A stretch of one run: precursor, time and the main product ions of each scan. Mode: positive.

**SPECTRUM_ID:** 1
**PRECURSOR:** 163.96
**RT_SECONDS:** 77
M/Z,norm. int.
98.46,0.343
106.97,0.753
115.97,0.384
117.95,0.377
123.00,0.343
124.97,0.603
133.98,1.000
134.05,0.411
134.94,0.431
142.98,0.322
148.94,0.466
154.95,0.343
155.46,0.322
159.78,0.418
$$$$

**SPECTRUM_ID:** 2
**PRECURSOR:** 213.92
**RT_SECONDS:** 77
M/Z,norm. int.
59.79,0.600
69.17,0.516
107.08,0.474
115.97,0.642
116.93,0.863
124.97,1.000
125.97,0.568
133.98,0.884
142.99,0.663
155.03,0.484
163.96,0.516
175.46,0.474
193.95,0.537
203.06,0.568
$$$$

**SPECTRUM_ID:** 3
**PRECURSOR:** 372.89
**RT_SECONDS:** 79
M/Z,norm. int.
152.05,0.301
221.03,0.445
249.91,0.390
258.91,0.308
281.84,0.397
284.87,0.370
300.42,0.308
318.91,0.308
330.40,0.343
338.88,0.500
346.86,0.363
347.86,0.329
354.88,1.000
372.90,0.548
$$$$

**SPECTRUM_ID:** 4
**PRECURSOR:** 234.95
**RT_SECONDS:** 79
M/Z,norm. int.
81.51,0.243
121.96,0.235
156.98,0.271
160.91,0.448
167.91,0.337
168.92,0.284
178.92,0.391
180.92,0.317
186.93,0.276
191.93,0.255
198.93,0.407
208.93,0.375
216.94,1.000
234.95,0.387
$$$$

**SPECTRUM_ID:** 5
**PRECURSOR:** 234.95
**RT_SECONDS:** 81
M/Z,norm. int.
70.22,0.265
91.23,0.297
110.50,0.260
132.90,0.256
142.99,0.301
160.91,0.251
164.93,0.288
180.92,0.379
198.93,0.457
208.93,0.767
216.94,0.507
217.99,0.265
218.94,0.288
234.95,1.000
$$$$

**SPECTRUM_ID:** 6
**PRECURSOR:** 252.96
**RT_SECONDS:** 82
M/Z,norm. int.
57.37,0.151
88.06,0.159
132.90,0.140
137.23,0.176
158.91,0.132
168.94,0.143
180.92,0.151
198.93,0.819
208.93,0.209
216.94,0.522
217.94,0.179
234.95,1.000
236.95,0.168
238.91,0.132
$$$$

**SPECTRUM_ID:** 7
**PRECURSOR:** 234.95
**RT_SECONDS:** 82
M/Z,norm. int.
120.98,0.344
124.04,0.381
125.95,0.369
132.88,0.350
152.43,0.406
168.93,0.706
178.92,0.488
180.92,0.769
198.93,0.719
212.92,0.331
216.94,0.769
223.43,0.363
232.46,0.406
234.95,1.000
$$$$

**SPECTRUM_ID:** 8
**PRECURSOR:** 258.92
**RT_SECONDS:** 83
M/Z,norm. int.
125.41,0.487
133.98,0.419
142.03,0.453
142.99,0.376
173.10,0.470
180.92,0.701
199.92,1.000
216.93,0.675
217.93,0.410
230.93,0.385
232.97,0.402
234.95,0.761
236.87,0.539
236.94,0.427
$$$$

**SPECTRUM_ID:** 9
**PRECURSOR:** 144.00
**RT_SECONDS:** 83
M/Z,norm. int.
89.40,0.248
98.00,0.427
110.91,0.325
116.93,0.692
119.96,0.222
120.96,0.444
124.98,1.000
133.98,0.461
134.94,0.393
$$$$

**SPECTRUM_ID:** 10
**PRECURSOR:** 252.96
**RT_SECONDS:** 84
M/Z,norm. int.
52.19,0.164
111.90,0.173
157.21,0.161
165.42,0.164
167.92,0.290
180.92,0.233
198.78,0.158
198.93,1.000
199.93,0.233
200.91,0.248
200.94,0.185
216.94,0.797
234.95,0.633
252.96,0.188
$$$$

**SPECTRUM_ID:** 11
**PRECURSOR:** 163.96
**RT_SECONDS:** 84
M/Z,norm. int.
88.95,0.319
97.96,0.354
98.41,0.264
104.95,0.292
115.97,0.319
116.47,0.285
124.97,0.326
128.94,0.319
133.98,1.000
134.48,0.396
134.95,0.382
142.98,0.715
157.97,0.312
163.96,0.403
$$$$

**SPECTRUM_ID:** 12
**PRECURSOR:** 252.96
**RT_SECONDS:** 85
M/Z,norm. int.
70.01,0.173
84.65,0.185
152.91,0.164
174.99,0.256
198.93,0.447
204.43,0.170
213.92,0.164
216.94,0.381
218.94,0.256
228.95,0.173
229.91,0.173
234.95,1.000
235.95,0.443
252.95,0.289
$$$$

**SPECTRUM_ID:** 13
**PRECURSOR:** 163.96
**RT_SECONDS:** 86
M/Z,norm. int.
88.95,0.589
106.97,0.518
107.96,0.473
115.97,0.554
116.19,0.259
116.93,0.286
122.95,0.322
124.98,1.000
133.98,0.491
136.95,0.384
142.61,0.303
145.55,0.241
145.94,0.241
156.96,0.286
$$$$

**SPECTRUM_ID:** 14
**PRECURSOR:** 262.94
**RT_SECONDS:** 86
M/Z,norm. int.
133.98,0.294
134.92,0.307
134.94,0.255
136.95,0.281
194.94,0.281
198.93,0.464
203.92,0.268
206.88,0.412
208.93,0.248
216.94,0.314
234.95,1.000
243.94,0.274
244.98,0.359
250.87,0.333
$$$$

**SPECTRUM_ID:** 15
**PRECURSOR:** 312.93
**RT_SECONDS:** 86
M/Z,norm. int.
96.97,0.559
105.01,0.461
119.24,0.549
198.81,0.441
214.95,0.529
236.93,0.618
242.90,0.510
252.44,0.461
259.90,0.431
276.91,1.000
294.92,0.814
295.92,0.647
296.93,0.510
312.92,0.774
$$$$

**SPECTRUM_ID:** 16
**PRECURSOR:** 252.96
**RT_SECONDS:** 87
M/Z,norm. int.
61.97,0.138
118.59,0.129
151.78,0.122
174.98,0.204
175.44,0.145
180.92,0.195
198.93,0.319
200.92,0.140
203.92,0.310
216.94,0.604
230.93,0.183
234.95,1.000
252.95,0.161
252.95,0.328
$$$$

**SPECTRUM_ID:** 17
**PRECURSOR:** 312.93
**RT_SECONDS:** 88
M/Z,norm. int.
75.91,0.523
171.83,0.421
233.43,0.523
240.89,0.439
251.42,0.682
261.89,0.430
270.91,0.421
276.91,0.972
281.89,0.448
294.92,1.000
296.90,0.477
299.90,0.673
300.40,0.439
308.91,0.439
$$$$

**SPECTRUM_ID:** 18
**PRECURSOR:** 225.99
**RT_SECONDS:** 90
M/Z,norm. int.
104.71,0.426
120.95,0.398
122.98,0.389
128.91,0.481
138.97,0.389
140.97,0.769
148.95,0.417
150.91,0.463
156.97,1.000
166.95,0.398
167.93,0.472
174.99,0.481
184.98,0.444
209.94,0.537
$$$$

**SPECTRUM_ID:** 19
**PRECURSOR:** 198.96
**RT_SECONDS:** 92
M/Z,norm. int.
116.76,0.261
116.93,0.242
120.95,0.377
138.95,0.285
140.96,0.416
152.95,0.237
156.96,1.000
158.97,0.556
167.05,0.237
168.96,0.396
169.08,0.290
171.08,0.261
174.98,0.686
176.98,0.338
$$$$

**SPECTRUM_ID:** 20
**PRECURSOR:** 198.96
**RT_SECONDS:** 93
M/Z,norm. int.
47.44,0.289
70.44,0.258
116.98,0.289
120.95,0.273
121.94,0.273
131.97,0.278
138.60,0.253
138.95,0.871
140.96,0.438
156.96,1.000
158.97,0.278
174.98,0.742
175.00,0.289
176.98,0.428
$$$$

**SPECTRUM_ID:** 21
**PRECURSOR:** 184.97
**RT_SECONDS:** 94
M/Z,norm. int.
88.97,0.193
89.94,0.216
104.96,0.193
106.97,0.390
115.97,0.297
124.97,0.457
133.98,1.000
134.48,0.346
138.96,0.197
142.99,0.405
144.98,0.375
152.95,0.279
158.96,0.204
163.97,0.193
$$$$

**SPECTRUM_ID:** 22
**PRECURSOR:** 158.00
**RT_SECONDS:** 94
M/Z,norm. int.
89.46,0.172
97.96,0.229
98.00,0.172
106.97,0.262
107.00,0.197
115.97,0.246
116.47,0.225
116.97,0.205
126.63,0.184
128.96,0.176
133.98,1.000
134.94,0.242
135.95,0.188
142.98,0.188
$$$$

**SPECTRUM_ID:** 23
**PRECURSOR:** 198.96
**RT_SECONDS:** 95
M/Z,norm. int.
68.05,0.228
69.08,0.239
69.67,0.269
112.24,0.259
120.95,0.498
130.30,0.340
138.95,0.675
151.70,0.310
152.96,0.315
156.96,1.000
158.97,0.289
174.97,0.655
175.97,0.254
176.98,0.431
$$$$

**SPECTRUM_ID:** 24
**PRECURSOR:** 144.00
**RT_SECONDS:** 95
M/Z,norm. int.
62.16,0.444
97.96,1.000
98.07,0.205
98.46,0.530
113.79,0.470
120.95,0.265
124.99,0.461
128.94,0.513
133.98,0.581
134.94,0.308
134.99,0.496
$$$$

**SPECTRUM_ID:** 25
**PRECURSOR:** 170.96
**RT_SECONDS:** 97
M/Z,norm. int.
52.04,0.360
61.39,0.522
61.40,0.387
88.21,0.469
97.96,0.432
116.93,0.910
128.45,0.613
132.00,0.541
133.98,0.964
134.94,1.000
142.98,0.541
143.47,0.504
148.03,0.559
152.96,0.775
$$$$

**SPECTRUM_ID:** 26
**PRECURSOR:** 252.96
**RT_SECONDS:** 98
M/Z,norm. int.
146.97,0.143
162.93,0.130
176.94,0.141
180.92,0.324
194.91,0.257
198.93,0.813
198.96,0.232
199.94,0.149
200.93,0.173
216.94,0.567
229.92,0.165
234.95,1.000
235.94,0.132
252.95,0.227
$$$$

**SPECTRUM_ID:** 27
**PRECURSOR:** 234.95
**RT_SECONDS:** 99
M/Z,norm. int.
104.96,0.624
120.95,0.529
156.98,0.637
173.41,0.427
180.92,0.783
198.93,1.000
199.93,0.401
200.95,0.605
208.92,0.490
212.91,0.350
216.94,0.726
218.94,0.879
218.97,0.382
234.95,0.854
$$$$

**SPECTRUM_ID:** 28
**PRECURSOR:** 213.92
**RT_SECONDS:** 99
M/Z,norm. int.
97.96,0.411
109.47,0.307
115.97,1.000
118.92,0.368
125.04,0.374
132.50,0.374
132.90,0.344
134.48,0.528
136.94,0.325
138.95,0.319
142.99,0.362
143.48,0.313
154.96,0.325
155.46,0.319
$$$$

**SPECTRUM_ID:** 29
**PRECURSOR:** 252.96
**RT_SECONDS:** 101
M/Z,norm. int.
101.58,0.176
137.18,0.179
178.41,0.176
179.26,0.204
196.92,0.156
198.93,0.658
202.94,0.163
208.93,0.179
216.94,0.646
234.95,1.000
236.94,0.166
241.93,0.204
249.45,0.172
252.95,0.492
$$$$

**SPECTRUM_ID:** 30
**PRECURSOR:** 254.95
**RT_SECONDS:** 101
M/Z,norm. int.
88.64,0.268
172.18,0.335
180.92,0.387
181.92,0.282
198.93,0.766
200.95,0.287
204.41,0.278
208.92,0.421
216.94,0.411
234.95,1.000
236.17,0.287
236.95,0.349
241.91,0.316
252.95,0.392
$$$$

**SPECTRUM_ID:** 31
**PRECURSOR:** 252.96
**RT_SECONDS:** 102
M/Z,norm. int.
145.95,0.149
148.96,0.151
156.98,0.214
180.92,0.166
184.97,0.151
188.49,0.166
198.93,0.754
216.94,0.803
234.95,1.000
234.98,0.163
235.93,0.246
239.94,0.174
248.94,0.151
252.96,0.206
$$$$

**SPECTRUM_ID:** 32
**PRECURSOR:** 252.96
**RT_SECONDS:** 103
M/Z,norm. int.
143.48,0.180
165.98,0.196
180.92,0.254
183.65,0.177
186.90,0.193
198.93,0.664
199.92,0.187
200.92,0.278
206.59,0.171
208.93,0.165
216.94,0.603
221.93,0.208
234.95,1.000
235.96,0.291
$$$$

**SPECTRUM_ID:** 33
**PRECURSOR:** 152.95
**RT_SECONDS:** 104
M/Z,norm. int.
56.68,0.305
57.62,0.200
77.39,0.419
89.47,0.476
113.46,0.190
116.93,1.000
118.96,0.371
125.71,0.286
128.96,0.486
134.94,0.486
$$$$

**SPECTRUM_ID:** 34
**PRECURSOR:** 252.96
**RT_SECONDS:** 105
M/Z,norm. int.
156.98,0.357
158.92,0.222
167.53,0.246
168.92,0.206
174.99,0.310
180.92,0.202
198.93,0.377
208.92,0.198
216.94,0.635
231.43,0.206
234.95,1.000
234.99,0.345
236.95,0.349
252.96,0.333
$$$$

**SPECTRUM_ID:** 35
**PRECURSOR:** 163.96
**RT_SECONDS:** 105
M/Z,norm. int.
88.95,0.515
97.96,0.485
97.96,0.476
97.97,0.563
106.96,0.543
115.97,0.864
120.94,0.417
124.98,0.543
125.97,0.670
133.98,0.641
134.94,0.534
136.95,0.485
138.95,1.000
143.49,0.563
$$$$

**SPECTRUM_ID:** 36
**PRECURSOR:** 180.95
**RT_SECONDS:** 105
M/Z,norm. int.
76.41,0.313
76.46,0.192
91.90,0.646
97.98,0.354
116.94,0.384
120.02,0.404
124.94,1.000
125.11,0.192
133.98,0.525
156.95,0.424
174.97,0.273
$$$$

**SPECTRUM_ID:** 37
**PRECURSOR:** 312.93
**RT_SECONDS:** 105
M/Z,norm. int.
230.90,0.505
241.90,0.486
242.90,0.411
249.91,0.411
258.89,0.869
260.89,0.477
268.90,0.561
277.92,0.495
278.90,0.757
278.93,0.393
283.92,0.458
294.92,1.000
299.91,0.542
312.92,0.794
$$$$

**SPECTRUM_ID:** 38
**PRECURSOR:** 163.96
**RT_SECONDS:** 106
M/Z,norm. int.
88.95,0.290
106.96,0.271
107.96,0.284
124.98,0.290
125.01,0.315
125.47,0.321
125.48,0.327
126.49,0.302
128.71,0.296
133.98,1.000
142.98,0.679
145.95,0.296
154.96,0.321
163.96,0.315
$$$$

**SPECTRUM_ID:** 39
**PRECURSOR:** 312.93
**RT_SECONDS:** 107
M/Z,norm. int.
66.49,0.381
152.95,0.258
169.66,0.303
170.13,0.348
170.86,0.381
220.95,0.271
248.38,0.303
258.90,0.587
259.90,0.277
260.92,0.290
276.91,0.832
293.89,0.277
294.92,1.000
312.92,0.387
$$$$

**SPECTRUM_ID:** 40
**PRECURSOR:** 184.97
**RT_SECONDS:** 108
M/Z,norm. int.
88.95,0.266
98.46,0.238
106.97,0.252
115.97,0.467
116.47,0.313
120.95,0.290
124.98,0.752
133.23,0.276
133.98,1.000
134.98,0.276
138.95,0.355
142.99,0.430
144.46,0.248
154.95,0.248
$$$$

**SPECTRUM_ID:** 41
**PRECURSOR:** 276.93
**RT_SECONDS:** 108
M/Z,norm. int.
144.91,0.403
152.95,0.317
168.92,0.338
179.01,0.388
194.91,0.317
198.92,0.324
198.97,0.381
231.43,0.381
231.92,0.338
234.95,1.000
237.02,0.446
242.91,0.374
252.96,0.338
270.96,0.324
$$$$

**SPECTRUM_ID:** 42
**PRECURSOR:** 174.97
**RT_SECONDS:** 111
M/Z,norm. int.
57.33,0.229
106.99,0.246
107.96,0.237
115.96,0.229
120.94,0.347
120.95,0.373
125.09,0.242
133.98,0.233
135.00,0.229
138.95,0.301
151.12,0.229
151.78,0.229
152.95,0.246
174.97,1.000
$$$$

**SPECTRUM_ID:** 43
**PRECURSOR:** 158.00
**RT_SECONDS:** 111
M/Z,norm. int.
54.45,0.338
88.96,0.480
97.96,0.344
98.97,0.399
106.96,1.000
115.97,0.365
124.98,0.655
125.48,0.344
125.81,0.358
128.99,0.344
133.98,0.446
135.98,0.338
142.99,0.331
143.98,0.365
$$$$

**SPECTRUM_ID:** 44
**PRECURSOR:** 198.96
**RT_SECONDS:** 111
M/Z,norm. int.
46.63,0.136
67.31,0.189
74.43,0.136
96.88,0.166
106.99,0.139
120.96,0.136
122.95,0.145
123.95,0.136
131.97,0.142
138.95,0.429
140.96,0.263
154.47,0.201
156.96,1.000
174.98,0.243
$$$$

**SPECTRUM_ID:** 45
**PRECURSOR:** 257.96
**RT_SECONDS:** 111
M/Z,norm. int.
80.56,0.356
95.38,0.534
116.95,0.373
152.93,0.390
163.96,0.432
200.01,0.458
200.94,0.441
201.93,0.475
216.93,0.669
223.45,0.466
228.84,0.441
234.95,1.000
238.93,0.746
252.93,0.500
$$$$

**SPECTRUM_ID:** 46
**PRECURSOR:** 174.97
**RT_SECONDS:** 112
M/Z,norm. int.
97.96,0.198
107.97,0.179
120.95,0.290
123.63,0.225
124.97,0.191
128.63,0.206
134.98,0.290
138.95,0.523
142.98,0.195
152.95,0.225
156.96,0.595
157.96,0.183
158.96,0.195
174.97,1.000
$$$$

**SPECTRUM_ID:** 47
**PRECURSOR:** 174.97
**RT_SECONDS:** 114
M/Z,norm. int.
66.44,0.264
66.62,0.269
73.12,0.284
78.23,0.254
113.96,0.284
120.96,0.411
138.95,1.000
140.95,0.279
142.98,0.264
143.98,0.259
145.98,0.254
148.96,0.294
156.96,0.538
174.97,0.990
$$$$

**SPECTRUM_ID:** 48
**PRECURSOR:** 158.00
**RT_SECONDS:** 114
M/Z,norm. int.
88.72,0.527
88.95,0.573
97.96,0.400
106.96,0.753
107.46,0.353
115.97,0.673
124.97,1.000
125.97,0.407
133.98,0.606
134.94,0.400
134.99,0.347
135.47,0.380
138.68,0.387
152.95,0.367
$$$$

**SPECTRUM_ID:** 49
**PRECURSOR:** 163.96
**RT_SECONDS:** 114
M/Z,norm. int.
89.46,0.417
97.96,0.483
106.96,0.408
115.96,0.467
116.93,0.333
121.55,0.308
124.98,0.417
125.48,0.442
125.97,0.458
133.98,0.792
134.94,0.383
136.95,0.367
138.94,0.300
142.99,1.000
$$$$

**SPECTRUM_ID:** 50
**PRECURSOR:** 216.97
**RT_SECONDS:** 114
M/Z,norm. int.
116.93,0.548
119.09,0.559
134.94,1.000
140.96,0.473
146.91,0.441
156.98,0.419
158.81,0.495
158.91,0.441
169.39,0.484
174.98,0.376
176.93,0.484
182.93,0.527
193.95,0.398
197.99,0.764
$$$$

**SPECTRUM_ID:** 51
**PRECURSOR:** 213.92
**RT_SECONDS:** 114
M/Z,norm. int.
72.92,0.335
97.96,0.619
98.96,0.376
104.94,0.335
106.97,0.902
115.98,0.462
116.93,0.312
118.94,0.324
120.95,0.364
124.98,1.000
133.98,0.642
176.44,0.399
184.96,0.324
210.94,0.335
$$$$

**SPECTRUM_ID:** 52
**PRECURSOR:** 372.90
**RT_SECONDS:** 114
M/Z,norm. int.
170.01,0.385
236.90,0.402
257.39,0.533
281.01,0.336
304.88,0.394
318.86,0.967
327.38,0.451
336.32,0.328
336.37,0.328
336.87,0.361
350.87,0.377
352.87,0.385
354.89,1.000
356.91,0.475
$$$$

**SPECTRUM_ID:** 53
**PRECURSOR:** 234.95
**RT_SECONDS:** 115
M/Z,norm. int.
133.98,0.412
134.96,0.365
140.96,0.378
156.97,0.547
168.92,0.419
180.92,0.845
198.92,0.824
199.93,0.628
200.93,0.534
216.93,0.595
218.93,0.372
218.96,0.406
230.93,0.412
234.95,1.000
$$$$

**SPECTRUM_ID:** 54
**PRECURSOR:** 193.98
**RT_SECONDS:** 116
M/Z,norm. int.
75.63,0.449
116.94,0.521
120.83,0.377
134.94,1.000
134.96,0.347
135.95,0.367
136.98,0.306
138.94,0.347
138.95,0.592
152.89,0.439
163.04,0.418
171.96,0.479
182.90,0.469
186.94,0.326
$$$$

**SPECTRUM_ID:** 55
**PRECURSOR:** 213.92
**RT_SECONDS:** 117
M/Z,norm. int.
59.58,0.378
88.96,0.348
106.96,0.329
107.46,0.372
115.97,1.000
124.97,0.506
125.48,0.354
133.98,0.323
136.95,0.329
142.98,0.671
143.99,0.317
152.96,0.311
156.99,0.311
163.96,0.329
$$$$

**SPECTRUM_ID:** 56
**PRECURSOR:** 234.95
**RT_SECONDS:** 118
M/Z,norm. int.
120.95,0.378
130.93,0.343
140.98,0.350
168.93,0.350
180.91,0.357
183.93,0.371
194.91,0.336
198.93,0.545
199.94,0.336
200.93,0.329
201.44,0.357
216.94,1.000
230.94,0.343
234.95,0.560
$$$$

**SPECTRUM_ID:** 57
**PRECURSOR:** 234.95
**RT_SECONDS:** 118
M/Z,norm. int.
72.35,0.325
138.97,0.456
147.97,0.331
149.13,0.369
152.44,0.356
157.43,0.381
169.27,0.363
180.92,0.538
186.40,0.394
198.93,0.606
209.93,0.400
216.94,1.000
218.93,0.500
234.95,0.831
$$$$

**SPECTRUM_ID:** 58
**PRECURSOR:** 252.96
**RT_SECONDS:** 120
M/Z,norm. int.
46.70,0.230
107.78,0.238
138.96,0.345
164.66,0.302
176.77,0.247
185.91,0.243
198.93,0.558
216.93,0.396
218.94,0.247
230.41,0.294
234.95,1.000
235.96,0.238
240.44,0.234
252.95,0.281
$$$$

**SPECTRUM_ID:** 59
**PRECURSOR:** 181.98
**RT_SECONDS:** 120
M/Z,norm. int.
88.95,0.310
97.96,0.530
101.96,0.339
106.96,0.792
115.97,0.774
116.93,0.542
124.97,0.655
125.47,0.333
133.98,1.000
134.95,0.310
142.99,0.381
146.48,0.375
163.96,0.339
172.96,0.310
$$$$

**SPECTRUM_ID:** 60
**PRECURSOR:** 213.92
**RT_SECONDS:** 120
M/Z,norm. int.
88.95,0.606
90.95,0.567
106.97,0.635
115.97,1.000
122.24,0.577
125.98,0.577
133.98,0.740
138.96,0.846
145.95,0.548
164.96,0.567
193.94,0.750
196.87,0.558
200.95,0.539
201.94,0.529
$$$$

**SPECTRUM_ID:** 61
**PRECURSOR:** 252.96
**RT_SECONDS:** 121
M/Z,norm. int.
138.96,0.211
145.95,0.144
168.93,0.190
177.40,0.151
180.92,0.289
182.96,0.139
197.78,0.137
198.93,1.000
200.93,0.174
216.94,0.336
234.95,0.734
235.95,0.174
236.94,0.194
252.95,0.231
$$$$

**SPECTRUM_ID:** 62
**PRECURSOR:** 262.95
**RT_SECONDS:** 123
M/Z,norm. int.
129.01,0.328
146.95,0.333
160.14,0.305
182.94,0.345
192.60,0.367
198.94,0.356
208.93,0.701
209.93,0.277
215.03,0.305
226.96,0.339
234.41,0.328
234.95,1.000
244.92,0.277
260.91,0.316
$$$$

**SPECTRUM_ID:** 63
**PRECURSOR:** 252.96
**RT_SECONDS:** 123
M/Z,norm. int.
106.80,0.283
144.50,0.252
153.02,0.252
165.92,0.252
165.96,0.263
177.89,0.283
184.97,0.258
198.93,0.970
198.95,0.444
199.93,0.364
216.94,0.581
234.95,1.000
236.95,0.480
252.95,0.404
$$$$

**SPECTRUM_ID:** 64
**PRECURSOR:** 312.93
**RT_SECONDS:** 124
M/Z,norm. int.
75.65,0.345
153.37,0.279
160.90,0.297
233.94,0.285
242.92,0.352
258.90,0.521
266.62,0.297
276.91,1.000
277.90,0.327
279.91,0.315
286.90,0.352
294.92,0.885
296.90,0.285
296.94,0.339
$$$$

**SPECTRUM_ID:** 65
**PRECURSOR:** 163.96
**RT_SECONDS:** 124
M/Z,norm. int.
90.92,0.169
97.47,0.183
97.95,0.189
106.96,0.628
115.97,0.189
116.93,0.169
118.94,0.169
124.98,0.203
133.98,1.000
134.08,0.163
134.94,0.166
142.99,0.189
145.95,0.206
163.96,0.163
$$$$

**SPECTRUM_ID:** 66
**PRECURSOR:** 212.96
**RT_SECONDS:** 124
M/Z,norm. int.
61.15,0.323
69.60,0.333
92.83,0.323
97.96,0.281
106.88,0.286
106.96,0.328
115.97,0.510
124.97,0.344
133.98,1.000
134.98,0.328
141.11,0.292
142.98,0.615
143.98,0.562
178.93,0.281
$$$$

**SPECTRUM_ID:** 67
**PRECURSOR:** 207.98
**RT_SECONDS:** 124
M/Z,norm. int.
59.76,0.444
120.96,0.367
138.97,0.400
143.88,0.544
147.95,0.333
156.94,0.500
156.98,0.867
158.98,0.511
160.91,0.778
174.98,0.444
176.98,1.000
182.94,0.422
184.97,0.533
186.94,0.400
$$$$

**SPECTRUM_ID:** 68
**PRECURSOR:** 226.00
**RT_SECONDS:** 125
M/Z,norm. int.
120.95,0.450
122.96,0.333
138.96,0.659
142.93,0.465
147.92,0.349
148.95,0.318
153.95,0.403
156.98,1.000
161.91,0.310
163.12,0.333
166.97,0.357
174.98,0.434
184.97,0.644
200.94,0.357
$$$$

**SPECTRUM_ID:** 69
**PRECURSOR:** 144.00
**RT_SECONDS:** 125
M/Z,norm. int.
47.68,0.052
74.73,0.552
97.95,0.479
104.01,0.552
106.97,0.646
116.93,0.510
133.98,0.656
134.94,1.000
$$$$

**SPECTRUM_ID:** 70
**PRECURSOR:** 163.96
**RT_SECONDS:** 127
M/Z,norm. int.
88.95,0.390
106.97,0.384
115.93,0.377
124.97,0.466
125.47,0.329
127.94,0.390
133.98,1.000
134.48,0.377
134.97,0.370
136.95,0.404
142.98,0.438
145.95,0.363
152.96,0.329
163.96,0.363
$$$$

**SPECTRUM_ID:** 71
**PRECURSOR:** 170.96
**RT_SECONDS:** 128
M/Z,norm. int.
89.45,0.481
103.50,0.375
104.28,0.673
106.88,0.414
116.93,0.394
125.50,0.385
133.98,0.471
134.48,0.461
134.94,0.471
136.95,0.461
142.98,0.654
152.95,1.000
154.90,0.356
170.97,0.414
$$$$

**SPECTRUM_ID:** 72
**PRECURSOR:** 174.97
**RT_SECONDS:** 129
M/Z,norm. int.
49.97,0.406
58.31,0.406
64.69,0.445
87.14,0.383
98.96,0.508
112.58,0.516
115.96,0.438
124.97,0.422
133.98,0.453
134.95,0.383
138.95,1.000
156.97,0.664
157.45,0.375
174.98,0.867
$$$$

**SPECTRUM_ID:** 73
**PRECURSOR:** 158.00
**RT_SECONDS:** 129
M/Z,norm. int.
88.96,0.382
97.96,0.306
106.96,0.269
107.96,0.290
115.97,0.602
116.97,0.317
124.97,0.688
132.97,0.258
133.98,1.000
134.94,0.328
134.97,0.301
138.96,0.301
139.96,0.220
142.98,0.274
$$$$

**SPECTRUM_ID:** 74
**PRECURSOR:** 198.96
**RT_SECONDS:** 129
M/Z,norm. int.
47.05,0.207
56.98,0.179
66.71,0.179
109.23,0.179
120.95,0.295
122.95,0.179
138.95,1.000
145.95,0.203
154.95,0.186
163.97,0.203
174.97,0.411
175.00,0.218
178.97,0.203
180.95,0.211
$$$$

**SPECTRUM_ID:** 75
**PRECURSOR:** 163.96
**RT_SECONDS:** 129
M/Z,norm. int.
68.16,0.446
87.94,0.454
106.96,0.408
115.97,1.000
116.48,0.454
119.96,0.423
124.97,0.584
127.94,0.461
133.98,0.746
136.95,0.446
138.95,0.362
142.98,0.800
143.99,0.377
148.02,0.392
$$$$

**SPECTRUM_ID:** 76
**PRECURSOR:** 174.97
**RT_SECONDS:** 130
M/Z,norm. int.
63.18,0.233
82.13,0.245
108.96,0.221
115.97,0.361
120.95,0.289
134.99,0.205
138.95,1.000
139.95,0.309
140.96,0.309
147.56,0.217
148.98,0.221
156.96,0.787
164.47,0.217
174.97,0.771
$$$$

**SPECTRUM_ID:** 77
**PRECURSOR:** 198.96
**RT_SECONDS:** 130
M/Z,norm. int.
62.67,0.269
89.37,0.263
122.95,0.554
138.95,0.693
140.96,0.285
154.79,0.290
156.97,0.726
158.97,0.269
168.97,0.290
170.46,0.269
174.97,1.000
175.97,0.263
176.97,0.473
176.98,0.393
$$$$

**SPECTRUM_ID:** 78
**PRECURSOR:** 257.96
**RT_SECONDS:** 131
M/Z,norm. int.
49.65,0.463
66.96,0.417
102.18,0.398
133.30,0.407
154.95,0.472
172.96,0.528
177.90,0.463
186.92,1.000
198.91,0.398
202.92,0.398
216.94,0.398
234.94,0.611
237.95,0.463
252.94,0.537
$$$$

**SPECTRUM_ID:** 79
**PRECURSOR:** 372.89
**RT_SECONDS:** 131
M/Z,norm. int.
127.71,0.341
159.02,0.415
240.84,0.378
275.39,0.407
296.24,0.363
307.36,0.348
318.85,0.355
332.36,0.378
336.88,0.563
347.86,0.348
350.87,0.407
354.88,1.000
355.89,0.437
372.90,0.385
$$$$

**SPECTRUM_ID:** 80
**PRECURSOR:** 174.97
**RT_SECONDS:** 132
M/Z,norm. int.
96.60,0.311
97.96,0.317
116.93,0.402
120.95,0.317
122.83,0.293
122.95,0.317
133.99,0.402
138.95,0.317
140.98,0.293
146.97,0.317
148.63,0.305
150.96,0.299
156.96,0.988
174.97,1.000
$$$$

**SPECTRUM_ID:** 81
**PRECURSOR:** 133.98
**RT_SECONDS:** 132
M/Z,norm. int.
116.93,1.000
123.96,0.711
126.97,0.865
133.99,0.442
$$$$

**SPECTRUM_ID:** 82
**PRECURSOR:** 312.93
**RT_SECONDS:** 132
M/Z,norm. int.
131.09,0.482
158.93,0.544
198.07,0.447
206.91,0.455
215.43,0.482
222.91,0.473
225.87,0.464
229.94,0.536
238.92,0.473
242.38,0.562
276.91,0.607
289.37,0.554
294.92,1.000
299.90,0.482
$$$$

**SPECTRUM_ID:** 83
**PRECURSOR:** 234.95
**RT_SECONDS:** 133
M/Z,norm. int.
120.97,0.337
142.99,0.347
157.43,0.301
160.92,0.337
192.94,0.264
198.93,0.658
200.92,0.264
203.93,0.264
210.96,0.270
216.94,0.653
216.94,0.700
226.69,0.285
230.92,0.316
234.95,1.000
$$$$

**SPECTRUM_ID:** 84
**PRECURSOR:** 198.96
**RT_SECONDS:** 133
M/Z,norm. int.
63.59,0.284
116.84,0.347
120.95,0.926
134.94,0.563
138.45,0.284
138.95,1.000
140.96,0.300
156.97,0.710
157.96,0.474
158.97,0.752
174.97,0.658
175.01,0.311
176.98,0.484
192.98,0.416
$$$$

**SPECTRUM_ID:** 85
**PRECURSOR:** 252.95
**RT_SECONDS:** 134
M/Z,norm. int.
168.42,0.115
172.91,0.129
198.93,0.347
199.12,0.111
199.93,0.185
208.92,0.115
209.94,0.127
216.94,0.401
217.94,0.187
219.93,0.133
220.95,0.123
234.95,1.000
240.94,0.119
252.96,0.349
$$$$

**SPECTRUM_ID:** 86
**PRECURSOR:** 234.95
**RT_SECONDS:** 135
M/Z,norm. int.
75.58,0.171
97.99,0.163
148.97,0.233
150.91,0.171
152.95,0.256
179.91,0.171
180.92,0.205
186.95,0.171
188.92,0.194
198.93,0.360
216.94,0.248
216.94,0.341
218.95,0.217
234.94,1.000
$$$$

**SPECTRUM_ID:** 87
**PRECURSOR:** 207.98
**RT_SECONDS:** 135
M/Z,norm. int.
100.96,0.495
116.93,0.537
120.95,0.368
122.95,0.526
128.53,0.442
134.94,0.400
135.96,0.547
138.98,0.968
142.56,0.368
146.97,0.453
156.98,1.000
178.92,0.463
184.46,0.463
200.95,0.579
$$$$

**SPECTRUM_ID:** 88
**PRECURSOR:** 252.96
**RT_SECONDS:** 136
M/Z,norm. int.
154.96,0.242
156.97,0.322
178.95,0.290
180.92,0.333
195.91,0.306
198.93,0.917
210.92,0.230
212.94,0.238
214.29,0.234
216.94,0.599
224.94,0.234
234.95,1.000
235.94,0.222
252.95,0.623
$$$$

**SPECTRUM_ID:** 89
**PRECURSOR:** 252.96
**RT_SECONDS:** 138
M/Z,norm. int.
80.07,0.207
165.90,0.253
178.00,0.214
178.91,0.189
180.92,0.330
181.99,0.218
198.93,0.572
200.92,0.302
208.96,0.203
216.94,0.856
218.94,0.284
234.95,1.000
236.95,0.239
252.96,0.316
$$$$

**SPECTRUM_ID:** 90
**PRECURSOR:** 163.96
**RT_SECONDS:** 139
M/Z,norm. int.
50.20,0.362
97.96,0.409
106.96,0.438
116.93,0.486
116.95,0.647
116.97,0.600
124.97,1.000
133.98,0.771
134.98,0.505
136.95,0.562
141.95,0.505
142.98,0.990
156.96,0.371
157.96,0.400
$$$$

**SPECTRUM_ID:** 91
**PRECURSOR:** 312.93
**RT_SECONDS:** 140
M/Z,norm. int.
92.16,0.325
205.89,0.278
218.90,0.515
227.89,0.320
242.90,0.349
258.90,1.000
259.88,0.284
260.07,0.361
260.89,0.811
276.91,0.734
277.91,0.302
294.92,0.361
294.92,0.497
301.42,0.290
$$$$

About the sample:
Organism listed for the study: Actinomyces
Mass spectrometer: maXis
Study: ICBG Stuffs Upload
